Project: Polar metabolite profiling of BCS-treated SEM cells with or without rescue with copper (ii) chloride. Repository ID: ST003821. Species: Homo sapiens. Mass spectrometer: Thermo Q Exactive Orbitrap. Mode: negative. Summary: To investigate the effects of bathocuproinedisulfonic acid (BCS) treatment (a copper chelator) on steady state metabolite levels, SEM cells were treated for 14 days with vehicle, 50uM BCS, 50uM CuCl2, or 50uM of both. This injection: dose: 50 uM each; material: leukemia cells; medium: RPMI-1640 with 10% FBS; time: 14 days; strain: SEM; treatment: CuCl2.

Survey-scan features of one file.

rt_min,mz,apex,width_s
2.88,192.013,2.1e5,30
2.88,157.051,1.7e5,64
2.88,137.036,1.7e5,38
2.88,121.041,1.5e5,26
2.88,550.953,1.1e5,20
2.88,351.036,1.1e5,29
2.90,211.025,1.3e6,11
2.90,190.055,9.1e5,18
2.90,408.005,2.3e5,28
2.90,169.026,1.8e5,15
2.90,223.029,1.3e5,15
2.90,109.041,1.3e5,12
2.90,185.009,1.0e5,12
2.93,178.051,4.4e5,14
2.93,339.036,2.4e5,15
2.93,182.046,2.3e5,12
2.93,742.956,2.1e5,11
2.93,435.015,2.0e5,8
2.93,352.991,1.9e5,18
2.93,153.979,1.3e5,21
2.93,166.023,1.2e5,24
2.93,105.019,1.1e5,9
2.95,255.051,3.1e5,21
2.95,409.151,1.7e5,10
2.95,353.049,1.3e6,10
2.95,415.007,4.8e5,15
2.95,197.009,3.3e5,27
2.95,371.017,2.2e5,16
2.95,325.057,2.0e5,24
2.95,164.072,1.3e5,11
2.95,98.949,1.2e5,6
2.98,222.982,1.3e6,42
2.98,165.019,1.1e6,31
2.98,446.971,4.0e5,36
2.98,366.971,3.8e5,25
2.98,313.057,3.3e5,30
2.98,183.012,2.7e5,57
2.98,113.024,2.2e5,38
2.98,133.087,2.0e5,26
2.98,442.932,1.8e5,20
2.98,113.036,1.8e5,11
2.98,343.067,1.3e5,20
2.98,189.041,1.2e5,20
2.98,280.903,1.1e5,43
2.98,186.114,1.1e5,9
3.03,298.914,2.3e5,44
3.03,176.039,1.4e5,22
3.05,320.896,1.4e5,32
3.07,480.891,3.5e5,21
3.08,172.958,6.0e5,51
3.08,197.021,4.6e5,18
3.08,154.947,2.5e5,54
3.08,253.035,1.9e5,33
3.08,232.925,1.7e5,3
3.08,269.030,1.2e5,25
3.08,167.017,1.1e5,12
3.10,200.002,3.2e5,45
3.10,149.998,2.8e5,49
3.10,150.002,2.8e5,55
3.10,243.992,1.8e5,7
3.10,181.014,1.7e5,15
3.10,184.992,1.3e5,19
3.10,183.066,1.2e5,15
3.13,199.025,2.8e5,27
3.13,139.040,1.4e5,15
3.13,220.936,1.4e5,7
3.15,211.061,5.3e5,12
3.15,137.024,3.3e5,31
3.15,127.040,1.7e5,67
3.15,127.004,1.5e5,15
3.17,235.025,1.1e5,24
3.18,397.947,6.2e5,27
3.18,309.062,4.7e5,12
3.18,447.015,2.6e5,7
3.18,243.051,2.4e5,25
3.18,139.051,1.6e5,13
3.18,355.068,1.4e5,19
3.18,103.040,1.3e5,61
3.18,744.954,1.3e5,9
3.18,199.061,1.1e5,39
3.20,217.035,1.9e5,19
3.20,371.065,1.8e5,12
3.20,117.056,1.6e5,31
3.20,99.045,1.6e5,57
3.20,197.958,1.1e5,15
3.23,96.977,2.7e5,98
3.23,227.997,2.0e5,19
3.23,122.025,1.4e5,21
3.25,287.041,4.7e5,16
3.25,544.967,1.6e5,6
3.25,167.994,1.1e6,12
3.25,204.981,7.9e5,15
3.25,426.962,4.3e5,6
3.25,322.981,3.7e5,21
3.25,742.956,2.9e5,16
3.25,394.977,2.4e5,16
3.25,444.973,1.9e5,81
3.25,143.035,1.6e5,37
3.25,130.993,1.6e5,40
3.25,348.978,1.6e5,21
3.25,393.988,1.6e5,15
3.25,194.989,1.5e5,56
3.25,370.930,1.4e5,6
3.25,182.010,1.3e5,13
3.25,294.982,1.3e5,6
3.25,229.036,1.1e5,30
3.25,409.977,1.1e5,9
3.25,276.987,1.1e5,6
3.25,424.958,1.0e5,14
3.28,412.956,9.7e5,19
3.28,166.999,4.9e5,16
3.28,275.041,1.9e5,15
3.30,290.979,4.5e5,21
3.30,185.046,1.7e5,33
3.30,370.973,1.6e5,9
3.30,285.025,1.5e5,16
3.30,173.046,1.3e5,43
3.32,393.985,1.2e5,9
3.32,257.030,5.0e5,13
3.32,179.035,4.5e5,25
3.32,426.708,3.2e5,8
3.32,128.035,3.1e5,19
3.32,414.919,2.1e5,13
3.32,115.004,1.4e5,12
3.32,109.029,1.2e5,9
3.32,428.011,1.2e5,9
3.32,306.008,1.1e5,4
3.34,319.970,1.4e6,15
3.35,453.991,5.0e5,15
3.35,171.030,4.5e5,16
3.35,112.986,3.6e5,6
3.35,426.695,3.5e5,10
3.35,131.071,1.9e5,6
3.35,574.920,1.8e5,10
3.35,161.046,1.6e5,30
3.35,488.911,1.6e5,18
3.35,464.991,1.2e5,7
3.35,167.058,1.2e5,6
3.35,225.150,1.1e5,9
3.37,449.922,1.6e5,17
3.37,461.908,1.2e6,32
3.37,886.860,9.5e5,23
3.37,552.935,9.4e5,11
3.37,120.999,5.5e5,19
3.37,462.901,3.9e5,43
3.37,168.030,3.5e5,22
3.37,262.018,3.3e5,18
3.37,99.009,3.2e5,18
3.37,898.850,2.7e5,10
3.37,908.840,2.7e5,13
3.37,207.030,2.6e5,15
3.37,404.930,2.5e5,19
3.37,164.035,2.5e5,13
3.37,363.109,2.5e5,35
3.37,584.909,2.4e5,13
3.37,76.012,2.1e5,7
3.37,125.996,2.0e5,7
3.37,241.144,2.0e5,4
3.37,450.915,2.0e5,16
3.37,494.970,1.9e5,18
3.37,235.025,1.2e5,7
3.40,89.024,1.1e6,22
3.40,448.920,1.1e6,25
3.40,117.019,6.5e5,12
3.40,430.940,5.3e5,10
3.40,152.984,4.4e5,7
3.40,161.009,4.0e5,12
3.40,113.960,3.8e5,10
3.40,135.030,3.5e5,13
3.40,239.060,2.3e5,68
3.40,131.035,1.9e5,18
3.40,427.708,1.0e5,8
3.42,876.870,1.2e6,18
3.42,177.997,2.3e5,24
3.42,94.990,2.3e5,6
3.42,608.890,2.2e5,10
3.42,183.030,1.9e5,24
3.42,344.979,1.9e5,25
3.42,149.010,1.6e5,13
3.42,125.997,1.6e5,6
3.42,250.145,1.6e5,9
3.44,422.691,2.6e5,11
3.44,554.934,1.3e5,15
3.45,220.179,5.6e5,13
3.45,166.016,2.7e5,6
3.45,163.076,1.9e5,7
3.45,109.987,1.6e5,7
3.47,114.968,1.6e6,13
3.47,151.963,9.7e5,32
3.47,112.987,6.9e5,9
3.47,221.009,4.0e5,13
3.47,877.872,3.9e5,18
3.47,375.940,2.2e5,9
3.50,426.697,7.6e5,7
3.50,251.020,5.6e5,17
3.50,878.868,4.4e5,13
3.50,199.948,3.9e5,20
3.50,137.036,2.8e5,6
3.50,638.028,2.1e5,16
3.50,504.915,1.8e5,9
3.50,464.893,1.8e5,18
3.50,263.954,1.5e5,10
3.50,185.046,1.4e5,6
3.50,152.938,1.2e5,7
3.51,427.891,3.1e5,10
3.52,82.996,1.5e6,12
3.52,366.979,7.2e5,30
3.52,167.958,3.5e5,10
3.52,200.002,2.5e5,7
3.52,167.989,2.3e5,34
3.52,294.969,2.2e5,9
3.52,140.971,2.2e5,6
3.52,185.028,2.1e5,15
3.54,426.877,1.9e6,24
3.54,427.015,7.0e5,19
3.54,426.843,3.3e5,8
3.54,428.000,3.0e5,16
3.54,152.971,1.6e6,41
3.54,213.041,4.0e5,29
3.54,887.862,3.7e5,18
3.54,431.249,3.6e5,19
3.54,80.980,2.8e5,12
3.54,169.008,2.8e5,7
3.54,127.968,2.2e5,12
3.54,149.997,1.9e5,6
3.57,426.704,9.3e5,8
3.57,260.923,4.6e5,28
3.57,172.954,3.9e5,15
3.57,280.983,3.6e5,4
3.57,292.973,2.7e5,6
3.57,171.961,2.3e5,12
3.57,137.978,2.2e5,6
3.59,426.860,5.8e5,22
3.59,151.040,8.8e5,13
3.59,153.988,5.8e5,10
3.59,299.041,4.3e5,9
3.59,109.983,4.2e5,13
3.59,83.991,3.9e5,7
3.62,392.986,9.8e5,47
3.62,106.736,8.1e5,32
3.62,274.984,7.4e5,20
3.62,216.933,4.4e5,22
3.62,124.012,3.9e5,13
3.62,322.981,2.8e5,4
3.64,92.014,8.6e5,15
3.64,87.009,3.9e5,6
3.67,844.898,1.6e6,13
3.67,141.955,1.3e6,13
3.67,101.024,7.8e5,15
3.67,367.971,5.7e5,25
3.69,144.959,1.1e6,10
3.69,124.987,9.5e5,19
3.69,290.957,8.1e5,9
3.69,139.963,8.0e5,10
3.69,168.966,6.6e5,25
3.69,87.996,5.7e5,9
3.71,153.988,7.9e5,9
3.71,95.014,5.8e5,18
3.73,391.185,6.3e5,8
3.74,812.924,1.7e6,9
3.74,200.956,1.2e6,29
3.74,229.954,7.5e5,23
3.76,277.990,1.1e6,6
3.76,127.971,1.2e6,31
3.76,212.965,1.1e6,31
3.76,154.993,7.3e5,9
3.76,275.013,7.0e5,12
3.76,88.107,5.4e5,7
3.78,395.186,1.3e6,4
3.79,258.089,1.8e6,7
3.79,173.007,9.4e5,7
3.79,155.963,6.6e5,16
3.81,246.985,4.8e5,6
3.84,206.990,1.2e6,6
3.84,230.004,4.7e5,9
3.86,416.947,9.1e5,20
3.86,233.977,8.1e5,7
3.88,153.989,1.9e6,6
3.88,391.178,1.5e6,20
3.88,260.006,1.5e6,8
3.88,302.966,9.7e5,8
3.88,396.175,8.1e5,8
3.93,200.013,1.2e6,12
3.96,168.046,1.5e6,15
3.96,241.974,1.2e6,7
3.96,228.008,1.2e6,9
3.96,258.027,1.0e6,10
3.96,198.986,9.0e5,12
3.98,128.964,1.7e6,34
3.98,263.972,1.1e6,13
4.01,185.961,1.6e6,16
4.01,184.023,1.5e6,12
4.03,398.803,1.9e6,15
4.03,164.018,1.8e6,7
4.03,208.974,1.5e6,6
4.05,228.008,1.2e6,6
4.08,236.969,1.4e6,13
4.10,199.991,1.6e6,9
4.10,218.990,1.4e6,9
4.13,379.978,1.3e6,6
4.13,259.095,1.1e6,6
4.15,259.949,6.2e5,12
4.15,244.007,1.0e6,6
4.17,258.026,1.8e6,13
4.18,188.984,1.9e6,20
4.19,307.022,1.6e6,7
4.22,303.957,9.1e5,9
4.22,812.923,1.7e6,10
4.30,218.990,1.8e6,7
4.30,198.986,1.8e6,9
4.30,263.972,1.5e6,17
4.30,380.987,1.3e6,4
4.35,261.990,1.9e6,6
4.35,247.977,1.7e6,13
4.36,259.949,7.1e5,7
4.37,364.992,1.6e6,4
4.39,379.978,1.5e6,13
4.41,229.974,1.3e6,7
4.42,351.011,1.8e6,22
4.42,275.013,1.6e6,6
4.42,378.970,1.3e6,6
4.47,153.989,1.9e6,17
4.56,263.972,1.7e6,26
4.59,364.992,1.3e6,6
4.61,291.956,1.9e6,8
4.64,138.942,1.8e6,9
4.66,260.012,1.9e6,4
4.66,351.011,1.8e6,12
4.68,350.953,1.2e6,6
4.81,75.009,1.6e6,6
4.81,189.979,1.6e6,6
4.81,140.992,1.5e6,7
4.81,236.969,1.1e6,4
4.83,275.013,1.6e6,10
4.88,306.842,1.7e6,7
4.90,307.128,1.9e6,6
4.90,108.003,1.8e6,7
4.90,78.906,1.7e6,12
4.95,229.975,1.6e6,6
4.97,303.957,1.2e6,7
4.97,273.965,6.8e5,10
5.00,351.012,1.6e6,12
5.17,306.842,1.4e6,4
5.19,263.972,1.6e6,22
5.27,364.992,1.7e6,6
5.27,189.979,1.7e6,6
5.36,303.957,1.4e6,12
5.36,94.996,1.8e6,6
5.49,351.011,1.8e6,31
5.51,275.014,1.6e6,9
5.53,273.964,7.8e5,26
5.56,78.906,1.8e6,29
5.68,399.960,1.2e6,9
5.72,259.949,8.9e5,7
5.80,307.127,1.6e6,4
5.80,189.979,1.5e6,6
5.80,241.975,1.1e6,6
5.83,395.759,1.2e6,5
5.85,182.995,1.9e6,25
5.85,229.036,1.1e6,4
5.85,273.999,1.0e6,9
5.90,145.014,1.5e6,38
5.90,183.988,1.4e6,16
5.90,165.997,1.3e6,20
5.92,379.978,1.8e6,28
5.92,378.970,1.0e6,16
5.92,776.963,1.8e6,10
5.92,286.920,8.1e5,2
5.92,369.003,7.8e5,8
5.92,168.008,6.5e5,22
5.92,382.983,6.2e5,4
5.95,270.042,4.9e5,8
5.97,80.965,1.3e6,16
5.97,257.872,1.1e6,5
5.97,264.160,3.2e5,18
6.00,391.176,8.7e5,4
6.00,154.996,8.5e5,6
6.00,152.985,7.6e5,15
6.00,627.950,4.0e5,19
6.00,242.176,3.8e5,11
6.00,246.005,2.4e5,9
6.02,157.123,1.7e6,140
6.02,795.940,6.0e5,12
6.02,139.023,5.7e5,15
6.04,368.011,9.7e5,44
6.04,258.092,6.6e5,6
6.04,261.061,3.6e5,7
6.04,257.868,3.6e5,6
6.04,76.970,3.3e5,9
6.04,153.989,3.2e5,12
6.04,122.007,2.8e5,12
6.04,395.754,2.6e5,6
6.04,241.217,2.3e5,9
6.06,626.955,4.6e5,22
6.07,395.174,1.8e6,13
6.07,84.332,3.4e5,9
6.07,167.988,3.1e5,13
6.07,154.048,3.0e5,16
6.07,307.129,2.6e5,14
6.07,301.012,2.4e5,3
